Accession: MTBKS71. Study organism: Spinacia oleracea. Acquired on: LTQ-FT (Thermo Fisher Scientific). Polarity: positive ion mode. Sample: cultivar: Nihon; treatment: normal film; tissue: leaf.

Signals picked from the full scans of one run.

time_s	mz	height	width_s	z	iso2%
1435	455.192	2.2e4	9	-	-
1435	552.865	1.8e4	5	-	-
1435	236.183	1.5e4	45	-	-
1435	502.605	1.3e4	13	-	-
1435	368.580	8.8e3	15	-	-
1437	614.292	2.2e4	11	-	-
1437	789.796	1.7e4	19	-	-
1437	693.278	1.4e4	9	-	-
1437	460.722	1.3e4	13	-	-
1437	1105.706	1.3e4	17	-	-
1437	425.283	1.3e4	13	-	-
1437	921.428	1.3e4	9	-	-
1437	695.365	1.0e4	11	-	-
1439	614.302	2.0e4	9	-	-
1439	1119.526	1.8e4	9	1	-
1439	789.813	1.7e4	15	-	-
1439	552.879	1.6e4	9	-	-
1439	460.734	1.2e4	13	-	-
1439	368.583	9.3e3	48	-	-
1440	950.442	8.2e3	8	-	-
1440	833.216	8.0e3	6	-	-
1442	570.277	1.2e4	8	-	-
1442	269.139	1.1e4	13	-	-
1444	614.281	1.9e4	16	-	-
1444	552.854	1.7e4	16	-	-
1444	425.275	1.2e4	29	-	-
1444	502.596	1.2e4	18	-	-
1444	691.043	1.0e4	8	-	-
1444	614.265	9.9e3	6	-	-
1444	552.839	8.1e3	25	-	-
1446	1105.677	1.2e4	22	-	-
1446	266.233	7.9e3	15	-	-
1448	1123.682	2.3e4	60	-	-
1450	236.184	2.3e4	81	-	-
1450	921.419	1.2e4	12	-	-
1450	460.714	1.1e4	18	-	-
1450	394.900	1.1e4	21	-	-
1450	855.403	8.1e3	8	-	-
1452	668.367	2.6e4	8	1	-
1452	622.215	2.4e4	12	1	-
